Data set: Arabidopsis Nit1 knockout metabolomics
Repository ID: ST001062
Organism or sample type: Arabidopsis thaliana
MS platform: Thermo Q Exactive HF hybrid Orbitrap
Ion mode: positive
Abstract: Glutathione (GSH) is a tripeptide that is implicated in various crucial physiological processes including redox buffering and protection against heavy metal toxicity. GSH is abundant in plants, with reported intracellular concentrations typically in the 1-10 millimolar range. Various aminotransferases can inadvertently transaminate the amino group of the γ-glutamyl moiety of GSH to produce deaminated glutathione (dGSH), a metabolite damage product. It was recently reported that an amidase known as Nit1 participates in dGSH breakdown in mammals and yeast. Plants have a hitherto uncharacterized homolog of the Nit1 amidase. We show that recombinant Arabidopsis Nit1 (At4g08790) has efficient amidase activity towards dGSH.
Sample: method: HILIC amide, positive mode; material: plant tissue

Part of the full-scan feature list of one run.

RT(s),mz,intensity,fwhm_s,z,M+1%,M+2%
90,147.0635,1.9e6,2,1,4,-
90,441.1775,1.6e6,3,1,27,-
90,222.0899,1.3e6,5,-,-,-
90,243.0744,5.1e6,5,1,13,-
90,463.1594,3.7e6,3,1,22,2
90,388.2547,2.8e6,4,1,17,-
90,479.1335,1.4e6,4,1,28,-
90,130.0865,7.0e5,5,-,-,-
90,433.1489,1.5e6,3,1,23,-
91,194.0307,2.6e6,3,-,-,-
91,128.0496,1.2e6,4,-,-,-
91,432.2810,1.8e6,5,1,21,-
91,400.1068,1.4e6,7,1,19,-
91,403.1382,1.3e6,3,1,23,-
91,192.0792,9.6e5,4,-,-,-
91,312.3629,6.2e5,2,-,-,-
91,169.0763,5.8e5,2,-,-,-
92,236.1396,8.5e5,4,-,-,-
93,88.0759,3.9e6,11,-,-,-
93,118.0864,1.3e6,3,1,9,-
94,379.1547,1.1e6,5,1,18,12
94,476.3073,1.0e6,4,1,23,-
94,761.5166,8.5e5,12,-,-,-
94,209.0925,7.2e5,4,-,-,-
95,130.0501,1.7e6,6,-,-,-
95,92.0370,1.3e6,8,1,4,-
95,572.4763,7.9e5,10,-,-,-
95,74.0966,7.7e5,23,-,-,-
96,258.0929,3.2e6,3,1,10,8
96,265.1948,2.7e6,3,1,13,-
96,242.1189,2.2e6,3,1,11,3
96,272.2588,1.2e6,3,1,16,-
96,175.1154,6.9e5,3,-,-,-
96,118.0653,1.8e6,4,-,-,-
96,189.0947,8.0e5,3,-,-,-
96,164.1073,6.2e5,3,-,-,-
97,195.1231,2.3e6,5,1,10,-
97,760.5133,1.8e6,13,-,-,-
97,571.4730,1.6e6,13,-,-,-
97,206.1027,1.5e6,5,1,9,-
97,102.0374,1.0e6,3,-,-,-
97,573.4888,9.0e5,13,1,43,-
97,227.0320,8.9e5,6,-,-,-
97,218.1214,1.4e6,4,1,13,-
97,349.1036,9.9e5,4,1,17,-
97,762.5278,8.3e5,14,1,41,-
98,130.0653,8.7e5,3,1,12,-
99,151.0967,4.6e6,5,1,7,-
99,146.9805,4.0e6,4,-,-,-
99,306.0977,3.9e6,4,1,15,-
99,344.0537,1.3e6,4,1,16,7
99,403.0940,1.3e6,5,1,20,-
99,187.0327,1.2e6,5,1,11,-
99,188.0405,9.1e5,4,1,10,-
99,121.0398,8.1e5,1,-,-,-
99,381.1120,7.2e5,5,1,18,-
99,135.0476,6.2e5,3,-,-,-
100,141.0006,1.7e6,47,-,-,-
100,103.9556,1.3e6,1,-,-,-
100,121.9663,1.2e6,1,-,-,-
100,104.0708,1.3e6,4,-,-,-
100,256.2639,8.8e5,3,1,16,-
101,419.0679,2.7e6,5,-,-,-
101,538.1652,1.6e6,6,1,31,-
101,239.1492,8.2e5,4,1,13,-
101,220.0624,8.0e5,4,-,-,-
101,256.1758,6.6e5,4,1,7,-
101,103.9557,4.1e6,2,1,1,40
101,121.9663,2.8e6,2,-,-,-
101,118.0653,1.7e6,7,-,-,-
101,123.9646,1.2e6,3,-,-,-
101,187.1444,6.2e5,3,-,-,-
102,353.1349,2.2e6,3,1,18,-
102,130.0501,1.9e6,10,-,-,-
102,92.0371,1.2e6,6,-,-,-
102,123.0555,9.3e5,7,-,-,-
102,151.0789,6.3e5,2,-,-,-
102,160.0759,6.0e5,5,1,8,-
102,336.1083,3.9e6,3,1,16,3
102,374.0643,1.2e6,3,1,16,-
103,370.0961,3.3e6,4,1,18,5
103,408.0521,7.7e5,4,1,22,7
103,244.2275,2.0e6,3,1,16,-
104,399.1514,1.7e6,3,1,16,-
104,61.0400,1.1e6,15,-,-,-
105,146.0605,1.7e6,6,1,12,-
105,508.1545,1.2e6,6,-,-,-
105,229.0378,9.1e5,5,1,11,8
105,106.0500,6.7e5,2,-,-,-
106,228.2325,2.3e6,2,1,15,-
106,61.0400,1.1e6,4,-,-,-
106,259.0484,1.0e6,5,1,12,-
106,176.0708,8.9e5,5,-,-,-
106,213.0639,7.9e5,5,1,13,-
106,243.0743,5.9e5,5,-,-,-
106,238.0997,4.8e6,3,1,12,30
107,88.0759,3.8e6,7,-,-,-
107,214.2531,3.1e6,3,1,15,-
107,360.0486,1.9e6,5,1,14,-
107,509.1603,6.4e5,6,-,-,-
